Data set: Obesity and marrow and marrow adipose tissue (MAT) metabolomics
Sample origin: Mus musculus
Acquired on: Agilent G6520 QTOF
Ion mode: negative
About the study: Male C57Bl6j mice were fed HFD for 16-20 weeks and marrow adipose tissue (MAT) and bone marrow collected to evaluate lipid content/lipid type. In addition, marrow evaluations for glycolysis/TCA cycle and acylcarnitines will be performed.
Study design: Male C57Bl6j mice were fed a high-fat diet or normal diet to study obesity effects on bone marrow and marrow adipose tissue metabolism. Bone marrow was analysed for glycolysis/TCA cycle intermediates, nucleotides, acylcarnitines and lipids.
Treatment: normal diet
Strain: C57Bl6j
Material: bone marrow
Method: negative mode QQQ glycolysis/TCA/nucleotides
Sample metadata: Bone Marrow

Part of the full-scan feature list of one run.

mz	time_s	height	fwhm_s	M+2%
410.824	631	4.5e3	69	-
416.903	631	1.5e3	36	-
268.931	631	1.5e3	15	-
308.102	632	2.7e3	21	-
786.692	632	1.6e3	7	-
450.891	632	1.4e3	13	-
248.896	633	3.3e3	80	-
574.751	633	2.8e3	60	-
546.827	633	1.6e3	48	-
778.694	633	1.2e3	24	-
730.707	634	1.6e3	57	-
368.975	634	1.5e3	8	-
282.895	634	1.4e3	86	-
738.679	634	1.4e3	59	-
388.860	634	1.2e3	65	-
952.604	634	1.1e3	37	-
310.937	635	3.7e3	16	-
662.750	635	2.3e3	61	-
664.744	635	1.7e3	47	-
154.946	635	1.3e3	56	-
346.850	636	2.8e3	77	-
655.446	636	2.7e3	14	-
164.980	636	2.3e3	70	-
612.799	636	1.9e3	49	-
682.710	636	1.9e3	60	-
656.447	636	1.3e3	15	-
1000.611	636	1.2e3	24	-
306.856	637	3.8e3	117	-
680.718	637	2.1e3	67	-
768.711	637	1.7e3	50	-
998.610	637	1.2e3	37	-
232.927	637	1.1e3	10	-
500.822	637	1.1e3	16	-
882.689	637	1.1e3	23	-
344.853	638	4.2e3	76	-
364.816	638	2.8e3	84	-
508.778	638	2.6e3	158	-
528.740	638	2.6e3	88	-
624.745	638	1.7e3	20	-
198.965	638	1.6e3	56	-
838.643	638	1.0e3	34	-
450.818	639	3.7e3	64	-
616.741	639	1.9e3	62	-
614.745	639	1.9e3	58	-
672.717	639	1.3e3	28	-
828.673	639	1.1e3	25	-
578.727	639	1.1e3	8	-
894.641	639	1.1e3	25	-
470.780	640	3.2e3	75	-
404.809	640	2.9e3	81	-
518.781	640	2.8e3	24	-
452.815	640	2.7e3	59	-
510.774	640	2.5e3	72	-
354.861	640	2.3e3	42	-
460.826	640	1.6e3	16	-
788.673	640	1.4e3	58	-
674.705	640	1.4e3	17	-
410.898	640	1.3e3	14	-
455.157	640	1.2e3	28	-
1046.616	640	1.1e3	24	-
798.629	640	1.1e3	35	-
558.780	641	1.8e3	34	-
826.676	641	1.1e3	25	-
770.713	641	1.0e3	13	-
718.755	641	1.0e3	16	-
604.786	642	2.3e3	9	-
568.736	642	2.3e3	66	-
834.685	642	1.5e3	58	-
588.697	642	1.3e3	68	-
570.734	642	1.2e3	47	-
305.024	642	1.0e3	7	-
162.961	643	2.3e3	76	-
241.096	643	1.3e3	31	-
410.900	644	1.2e3	31	-
119.031	644	1.0e3	14	-
669.460	645	2.1e3	4	-
460.772	645	1.9e3	35	-
414.762	645	1.1e3	19	-
195.054	646	2.3e3	26	-
586.701	646	2.2e3	42	-
538.692	646	1.8e3	15	-
626.702	646	1.6e3	46	-
584.704	646	1.4e3	70	-
540.691	646	1.4e3	44	-
641.432	646	1.4e3	13	-
522.728	646	1.3e3	66	-
424.772	646	1.3e3	70	-
692.667	646	1.2e3	60	-
644.655	646	1.2e3	19	-
474.719	646	1.2e3	8	-
168.991	646	1.1e3	35	-
356.802	646	1.0e3	35	-
181.969	647	3.5e3	6	-
420.778	647	2.0e3	111	-
520.734	647	1.9e3	53	-
480.734	647	1.9e3	88	-
125.015	647	1.5e3	6	-
478.737	647	1.4e3	94	-
482.731	647	1.3e3	66	-
636.700	647	1.1e3	38	-
